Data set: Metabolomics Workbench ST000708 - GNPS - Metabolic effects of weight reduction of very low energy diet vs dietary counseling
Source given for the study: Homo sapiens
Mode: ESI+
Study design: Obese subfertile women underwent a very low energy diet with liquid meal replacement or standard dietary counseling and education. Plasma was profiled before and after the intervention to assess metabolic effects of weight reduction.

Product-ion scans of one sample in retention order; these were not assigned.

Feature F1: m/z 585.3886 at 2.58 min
163.1137 | 4;
164.1197 | 2;
203.1426 | 3;
204.1504 | 4;
205.1498 | 3;
218.9851 | 1;
219.1722 | 67;
220.1755 | 78;
221.1802 | 32;
511.2835 | 1;
512.3022 | 1;
525.1554 | 2;
525.2201 | 1;
568.3644 | 1;
585.3866 | 100

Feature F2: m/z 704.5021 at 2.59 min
141.1639 | 1;
229.2108 | 3;
273.2465 | 3;
643.2888 | 3;
643.3281 | 1;
644.3124 | 76;
646.0212 | 5;
662.3217 | 1;
663.2900 | 2;
687.4752 | 100;
691.8961 | 4;
704.4921 | 15

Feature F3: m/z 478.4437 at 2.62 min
88.1123 | 84;
223.0635 | 2;
478.4428 | 100

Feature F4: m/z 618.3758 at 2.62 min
88.1130 | 29;
263.1279 | 1;
500.1572 | 2;
531.2691 | 6;
558.1580 | 3;
559.1309 | 2;
559.1729 | 9;
601.3183 | 1;
618.3724 | 100

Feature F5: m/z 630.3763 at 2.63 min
100.1131 | 8;
119.0847 | 11;
133.0641 | 3;
213.1011 | 1;
235.1454 | 2;
263.1268 | 5;
279.1353 | 1;
307.1161 | 2;
397.1959 | 8;
411.1826 | 3;
531.2718 | 65;
630.3765 | 100

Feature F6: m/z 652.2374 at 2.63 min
579.2204 | 26;
608.1489 | 8;
635.2859 | 100;
635.3896 | 19;
637.3047 | 6

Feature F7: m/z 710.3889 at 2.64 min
74.0975 | 10;
314.2385 | 1;
337.0121 | 3;
393.0804 | 2;
525.1853 | 6;
581.2101 | 2;
581.2379 | 24;
614.1626 | 3;
637.2610 | 2;
637.3017 | 37;
650.1384 | 14;
650.1803 | 1;
710.3871 | 100

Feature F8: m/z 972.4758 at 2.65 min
525.1794 | 3;
581.2391 | 16;
637.3022 | 100;
638.3042 | 12;
654.3287 | 27;
655.3326 | 3;
972.4752 | 17

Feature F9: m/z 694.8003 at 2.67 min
59.0632 | 40;
189.1315 | 1;
525.1840 | 18;
531.1575 | 3;
579.5373 | 34;
579.5740 | 2;
581.2354 | 52;
581.2759 | 4;
582.2437 | 15;
623.1897 | 3;
637.2629 | 2;
637.3065 | 100;
654.3414 | 12;
656.2551 | 2;
656.2827 | 16;
656.7626 | 2;
656.7861 | 2;
658.2772 | 11;
686.2689 | 13;
686.2945 | 13;
686.7919 | 4;
694.8040 | 60

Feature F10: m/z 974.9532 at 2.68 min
525.1750 | 2;
581.2391 | 16;
582.2448 | 1;
637.3032 | 100;
638.3049 | 16;
639.3062 | 7;
640.2996 | 2;
640.3266 | 2;
641.3177 | 1;
654.3301 | 20;
655.3346 | 3;
656.3403 | 2;
657.3328 | 2;
659.2839 | 81;
660.2870 | 7;
966.4438 | 4;
974.9517 | 53

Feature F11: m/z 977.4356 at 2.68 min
659.2813 | 100;
660.2924 | 8;
977.4323 | 52

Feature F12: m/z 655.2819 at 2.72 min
337.0221 | 2;
393.0845 | 2;
394.0885 | 1;
470.1184 | 1;
525.1761 | 3;
526.1801 | 9;
581.2378 | 7;
582.2423 | 36;
637.2987 | 3;
638.3045 | 100

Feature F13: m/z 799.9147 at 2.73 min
470.1279 | 9;
526.1732 | 13;
581.2209 | 27;
582.2332 | 16;
637.2883 | 52;
638.3269 | 18;
656.2722 | 4;
659.2505 | 7;
659.2869 | 100;
659.3142 | 19;
740.1436 | 12;
740.1896 | 26;
791.4128 | 39;
799.9133 | 16

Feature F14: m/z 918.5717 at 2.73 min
282.2746 | 3;
525.1771 | 4;
581.2406 | 22;
637.2959 | 100;
918.5723 | 59

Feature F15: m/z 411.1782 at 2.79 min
105.0713 | 2;
133.0647 | 48;
202.1063 | 5;
213.0878 | 3;
232.9239 | 2;
244.9468 | 7;
263.0547 | 3;
288.9150 | 4;
306.9296 | 15;
323.0021 | 2;
411.1839 | 100

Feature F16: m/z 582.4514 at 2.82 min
89.0615 | 1;
133.0860 | 1;
283.2621 | 89;
415.3419 | 1;
565.4310 | 28;
582.4512 | 100

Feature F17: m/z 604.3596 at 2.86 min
74.0982 | 31;
119.0846 | 13;
394.1994 | 6;
397.2978 | 7;
531.2770 | 9;
531.2923 | 7;
544.2741 | 9;
604.3593 | 100

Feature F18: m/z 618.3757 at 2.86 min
88.0751 | 1;
88.1130 | 40;
119.0858 | 1;
382.1575 | 1;
531.2702 | 2;
531.2893 | 1;
558.1800 | 1;
559.1631 | 5;
559.1956 | 1;
616.3862 | 1;
618.3729 | 100

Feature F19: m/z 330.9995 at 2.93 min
80.9734 | 8;
91.0534 | 18;
91.0621 | 4;
92.0598 | 17;
98.9851 | 100;
149.0218 | 43;
150.0250 | 9;
150.0431 | 6;
156.0952 | 6;
174.9894 | 24;
176.9882 | 58;
206.0875 | 24;
228.9377 | 14;
252.9820 | 7;
252.9912 | 38;
254.9999 | 33;
270.9222 | 4;
314.1512 | 56;
330.9984 | 99

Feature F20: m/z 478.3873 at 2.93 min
88.1141 | 93;
95.0806 | 3;
215.1530 | 5;
371.1080 | 3;
396.9434 | 3;
461.3366 | 4;
478.3928 | 100

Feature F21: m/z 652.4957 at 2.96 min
131.0741 | 1;
309.2783 | 55;
335.3069 | 4;
579.1935 | 1;
579.2225 | 3;
591.0970 | 1;
616.1724 | 3;
635.2823 | 8;
635.3327 | 1;
635.3747 | 10;
635.4753 | 23;
652.5027 | 100

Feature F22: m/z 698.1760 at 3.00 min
498.1457 | 2;
521.1363 | 11;
550.1827 | 2;
593.1653 | 1;
594.1654 | 18;
616.1679 | 1;
638.1545 | 100;
638.3088 | 3;
656.1600 | 5;
698.1759 | 51

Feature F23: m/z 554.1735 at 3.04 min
73.0480 | 3;
207.0309 | 13;
223.0610 | 24;
265.0165 | 3;
266.9970 | 22;
281.0489 | 25;
297.0826 | 6;
341.0189 | 5;
355.0688 | 79;
371.1012 | 100;
419.1824 | 6;
420.1847 | 8;
445.1206 | 3;
519.1332 | 5;
537.1479 | 9;
552.4974 | 3;
554.1757 | 22

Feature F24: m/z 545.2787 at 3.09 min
119.0857 | 1;
144.9445 | 2;
165.0300 | 5;
183.0411 | 13;
229.0008 | 34;
361.0871 | 2;
379.1046 | 10;
397.1989 | 1;
417.1678 | 1;
425.0460 | 1;
425.2468 | 1;
433.7847 | 2;
435.1684 | 100;
485.1924 | 1;
489.2202 | 1;
545.2770 | 37

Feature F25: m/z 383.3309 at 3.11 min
81.0723 | 2;
112.9195 | 1;
130.9344 | 2;
135.1170 | 1;
157.1029 | 1;
172.9795 | 1;
183.1148 | 1;
218.9059 | 1;
229.1597 | 1;
247.2479 | 1;
256.9613 | 1;
262.9043 | 1;
309.2119 | 2;
309.2355 | 1;
322.9854 | 2;
323.0144 | 1;
323.2264 | 15;
324.1973 | 1;
325.2831 | 1;
339.0100 | 1;
365.3334 | 2;
383.3287 | 100

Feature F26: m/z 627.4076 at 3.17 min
59.0650 | 3;
219.1723 | 100;
237.1193 | 4;
481.2299 | 8;
569.2123 | 4

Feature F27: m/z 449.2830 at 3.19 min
59.0632 | 17;
104.9954 | 11;
137.0185 | 7;
147.0199 | 3;
147.1216 | 1;
315.2282 | 8;
367.2773 | 100;
389.2589 | 51;
432.3499 | 7;
449.2804 | 47

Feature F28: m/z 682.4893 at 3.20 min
324.1869 | 11;
327.2874 | 9;
338.2028 | 15;
398.2072 | 1;
398.2367 | 2;
412.2211 | 2;
416.2287 | 2;
430.2470 | 6;
457.2642 | 1;
608.4491 | 4;
608.4766 | 1;
622.2021 | 2;
622.4625 | 1;
664.4034 | 1;
664.4794 | 15;
665.3078 | 2;
665.3533 | 1;
680.3104 | 2;
682.4888 | 100

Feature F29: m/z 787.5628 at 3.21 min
309.2085 | 25;
383.2450 | 7;
401.2564 | 5;
443.2649 | 79;
475.2951 | 2;
635.4854 | 9;
653.5040 | 9;
667.5190 | 6;
709.4671 | 1;
727.5323 | 40;
785.0458 | 1;
787.5536 | 100

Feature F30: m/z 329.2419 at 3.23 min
62.0641 | 1;
80.9745 | 4;
98.9837 | 31;
174.9909 | 16;
175.0046 | 5;
176.9888 | 12;
187.1052 | 2;
191.1035 | 1;
250.9927 | 5;
251.0103 | 3;
252.9953 | 19;
253.0226 | 2;
270.1353 | 2;
312.3030 | 4;
329.2413 | 100

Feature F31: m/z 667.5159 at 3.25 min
308.2334 | 1;
309.2093 | 18;
323.2222 | 37;
341.2195 | 1;
353.2251 | 1;
365.2575 | 1;
383.2416 | 4;
383.2649 | 1;
607.4939 | 22;
607.5299 | 2;
649.4993 | 1;
665.3969 | 2;
667.5126 | 100

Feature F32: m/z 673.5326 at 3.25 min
315.2262 | 3;
329.2410 | 100;
367.2803 | 16;
389.2614 | 8;
613.4969 | 19;
656.4330 | 1;
673.5321 | 59

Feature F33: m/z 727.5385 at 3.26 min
309.2075 | 14;
323.2244 | 18;
323.2621 | 1;
383.2463 | 8;
443.2651 | 17;
607.4960 | 25;
667.5146 | 100;
685.5181 | 2;
727.5363 | 9

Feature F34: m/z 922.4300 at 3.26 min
521.1339 | 5;
594.1617 | 11;
638.1536 | 86;
656.1697 | 4;
922.4229 | 100

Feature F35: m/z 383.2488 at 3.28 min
322.2018 | 1;
323.2236 | 100;
341.2329 | 3;
383.2500 | 11

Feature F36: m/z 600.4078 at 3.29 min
133.0893 | 1;
133.0965 | 2;
203.1435 | 2;
204.1396 | 3;
205.1471 | 2;
209.0804 | 2;
219.1743 | 38;
220.1779 | 53;
221.1788 | 44;
222.1481 | 1;
222.1811 | 14;
283.1039 | 2;
343.0601 | 1;
355.0791 | 2;
415.2502 | 7;
480.2074 | 1;
481.2095 | 3;
505.1594 | 3;
527.3193 | 2;
583.3765 | 6;
583.4002 | 5;
600.4084 | 100

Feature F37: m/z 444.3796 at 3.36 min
56.0656 | 13;
59.0643 | 61;
88.1152 | 16;
139.1134 | 21;
185.1154 | 55;
185.1341 | 24;
297.2621 | 60;
315.1866 | 31;
323.2251 | 80;
324.2160 | 35;
324.2297 | 89;
324.2475 | 52;
427.2972 | 24;
427.3167 | 100;
427.3709 | 24;
427.3854 | 84

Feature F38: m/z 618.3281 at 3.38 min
88.1133 | 8;
486.1523 | 1;
498.1379 | 3;
500.1324 | 1;
500.1582 | 2;
514.1747 | 1;
545.1504 | 3;
549.2775 | 1;
557.1458 | 1;
558.1807 | 2;
558.2117 | 2;
558.2618 | 1;
559.1647 | 17;
559.1982 | 5;
618.3353 | 100

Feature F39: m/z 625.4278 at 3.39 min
359.1074 | 7;
439.1982 | 4;
509.1926 | 12;
521.1979 | 16;
563.2048 | 8;
565.2205 | 48;
565.2509 | 68;
565.2755 | 8;
581.2183 | 4;
608.1877 | 13;
625.4229 | 100

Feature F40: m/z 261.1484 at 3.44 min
71.9524 | 4;
98.9754 | 100;
99.9781 | 55;
140.0002 | 18;
140.0084 | 6;
141.0059 | 10;
141.0163 | 22;
158.9815 | 9;
158.9945 | 13;
159.0340 | 19;
159.9975 | 22;
160.0086 | 13;
160.0400 | 13;
201.0227 | 7;
244.1303 | 8

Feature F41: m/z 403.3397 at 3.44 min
83.0524 | 5;
95.0872 | 3;
185.0845 | 4;
385.3335 | 100;
385.3547 | 27

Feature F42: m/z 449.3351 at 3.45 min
59.0627 | 57;
389.2501 | 2;
449.3373 | 100

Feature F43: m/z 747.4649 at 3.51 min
163.1119 | 3;
177.0904 | 9;
178.0927 | 3;
219.1751 | 5;
276.0951 | 15;
294.1072 | 6;
382.1361 | 9;
400.1418 | 4;
400.1575 | 3;
438.2033 | 10;
456.1938 | 3;
456.2126 | 4;
488.1827 | 3;
506.1901 | 25;
544.2375 | 8;
547.3085 | 4;
562.2524 | 39;
600.2996 | 10;
618.3150 | 100;
674.3366 | 2;
674.3756 | 36;
730.4435 | 19

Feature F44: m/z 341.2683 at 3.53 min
57.0695 | 3;
57.0768 | 2;
71.0142 | 3;
71.0867 | 11;
71.0972 | 2;
99.0086 | 100;
117.0183 | 81;
152.0617 | 6;
165.0656 | 3;
166.0798 | 1;
215.0255 | 2;
220.9707 | 3;
221.0180 | 2;
229.0351 | 6;
229.1430 | 36;
247.0529 | 2;
265.0648 | 6;
267.2660 | 2;
280.9620 | 5;
280.9798 | 2;
296.9550 | 5;
341.2659 | 40

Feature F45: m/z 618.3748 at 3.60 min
88.1130 | 25;
500.1521 | 2;
531.2828 | 1;
558.1634 | 3;
559.1650 | 22;
616.2269 | 2;
618.3765 | 100

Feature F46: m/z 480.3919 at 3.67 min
88.1122 | 85;
89.1158 | 27;
90.1196 | 2;
90.1250 | 2;
151.1490 | 2;
231.1210 | 2;
267.0284 | 2;
281.0515 | 8;
283.0502 | 4;
297.0791 | 1;
371.0912 | 2;
406.2292 | 3;
414.2708 | 8;
420.2654 | 3;
445.3574 | 9;
463.1065 | 7;
463.3723 | 7;
463.3892 | 6;
480.3932 | 100

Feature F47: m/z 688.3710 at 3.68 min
105.0696 | 10;
149.0226 | 3;
203.0875 | 4;
269.1150 | 3;
285.1699 | 10;
389.1756 | 3;
391.1976 | 4;
391.2808 | 10;
395.2110 | 8;
403.2001 | 3;
411.1994 | 5;
413.2163 | 6;
431.2247 | 38;
465.1805 | 3;
483.1803 | 3;
511.2514 | 10;
533.2702 | 3;
549.2581 | 10;
549.2871 | 3;
551.2799 | 58;
671.3395 | 94;
688.3646 | 100

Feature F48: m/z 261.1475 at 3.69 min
54.9893 | 6;
96.9954 | 4;
98.9764 | 100;
99.9789 | 33;
140.0008 | 50;
140.9727 | 3;
140.9992 | 4;
141.0082 | 15;
141.0394 | 10;
158.9936 | 17;
159.0278 | 2;
159.9672 | 2;
160.0362 | 5;
174.1337 | 3;
201.0593 | 14;
201.1162 | 14;
244.1114 | 2;
261.1467 | 34

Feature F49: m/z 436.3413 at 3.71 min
57.0724 | 2;
71.0839 | 2;
84.0808 | 1;
88.1135 | 1;
149.0232 | 74;
167.0318 | 14;
261.1459 | 7;
271.9704 | 4;
279.1371 | 2;
279.1559 | 10;
281.2078 | 3;
376.0330 | 3;
391.2832 | 67;
419.2687 | 3;
419.3063 | 4;
419.3630 | 2;
419.3843 | 1;
436.3424 | 100

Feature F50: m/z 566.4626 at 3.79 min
133.0892 | 1;
311.2939 | 100;
549.4334 | 26;
566.4567 | 73

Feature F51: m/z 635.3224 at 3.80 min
163.1110 | 3;
219.1704 | 4;
219.1906 | 1;
223.0547 | 1;
241.1891 | 1;
271.2055 | 2;
279.1015 | 1;
279.1219 | 4;
335.1911 | 1;
361.0845 | 1;
361.1051 | 1;
417.1490 | 2;
467.1385 | 8;
523.1946 | 17;
523.2321 | 1;
523.2529 | 1;
575.2823 | 1;
576.1425 | 1;
579.2620 | 26;
617.1804 | 2;
618.1787 | 5;
635.3226 | 100

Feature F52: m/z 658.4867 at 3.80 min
105.0732 | 1;
133.0638 | 2;
133.0892 | 1;
177.0902 | 26;
459.2503 | 7;
567.3528 | 1;
567.3830 | 2;
617.1856 | 1;
641.3936 | 5;
656.2250 | 1;
658.4843 | 100

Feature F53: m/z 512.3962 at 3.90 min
88.1130 | 20;
89.0609 | 17;
101.0592 | 12;
133.0628 | 11;
133.0821 | 20;
133.0897 | 14;
177.0878 | 59;
177.1076 | 24;
315.2969 | 14;
327.1671 | 15;
327.1949 | 94;
363.3417 | 15;
379.3633 | 58;
421.3574 | 16;
421.3778 | 59;
431.3606 | 17;
445.3467 | 13;
449.3709 | 13;
467.3647 | 36;
467.3928 | 17;
477.3530 | 63;
495.3661 | 100

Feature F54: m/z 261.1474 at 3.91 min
96.9963 | 4;
98.9748 | 100;
99.0083 | 8;
99.9789 | 35;
140.0020 | 29;
141.0054 | 16;
141.0174 | 3;
141.0376 | 7;
157.0157 | 10;
158.9982 | 15;
159.0210 | 3;
159.0335 | 9;
159.0726 | 3;
159.9967 | 9;
160.0366 | 39;
200.0536 | 14;
200.9319 | 4;
200.9694 | 25;
201.0242 | 27;
201.0608 | 19;
201.0900 | 4;
219.0834 | 5

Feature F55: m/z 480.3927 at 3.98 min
88.1129 | 79;
89.1162 | 34;
90.1152 | 2;
137.0569 | 2;
207.0297 | 2;
213.9662 | 2;
223.0561 | 3;
281.0490 | 3;
311.3022 | 2;
311.3329 | 1;
313.3009 | 4;
414.2705 | 2;
439.1341 | 2;
445.3381 | 1;
445.3517 | 3;
463.1068 | 1;
463.1341 | 1;
463.2799 | 1;
463.3908 | 6;
463.4804 | 1;
478.8797 | 2;
480.3934 | 100

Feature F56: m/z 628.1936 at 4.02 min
73.0508 | 4;
207.0334 | 8;
223.0634 | 24;
241.1055 | 2;
266.9983 | 24;
281.0511 | 25;
297.0812 | 11;
324.9848 | 2;
341.0146 | 12;
341.0392 | 2;
355.0677 | 91;
371.0993 | 100;
389.1185 | 5;
429.0694 | 2;
429.0843 | 11;
439.3379 | 3;
445.1199 | 26;
507.9343 | 2;
593.1451 | 8;
611.1769 | 3;
611.2785 | 5;
628.1921 | 62

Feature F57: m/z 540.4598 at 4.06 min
88.1103 | 6;
102.1279 | 52;
178.0915 | 8;
207.0295 | 2;
327.1993 | 14;
523.3627 | 18;
540.4553 | 100

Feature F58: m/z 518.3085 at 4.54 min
180.9777 | 13;
359.1785 | 3;
360.3223 | 66;
458.2926 | 21;
518.3127 | 100

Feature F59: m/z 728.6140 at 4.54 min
71.0872 | 2;
113.1310 | 3;
149.0232 | 30;
167.0328 | 10;
261.1425 | 1;
261.1492 | 2;
279.1598 | 15;
338.3524 | 1;
391.2839 | 100;
728.6100 | 13

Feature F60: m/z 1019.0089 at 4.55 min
343.3479 | 4;
343.3606 | 2;
344.3465 | 100;
681.6782 | 94;
915.0389 | 2;
927.0905 | 2
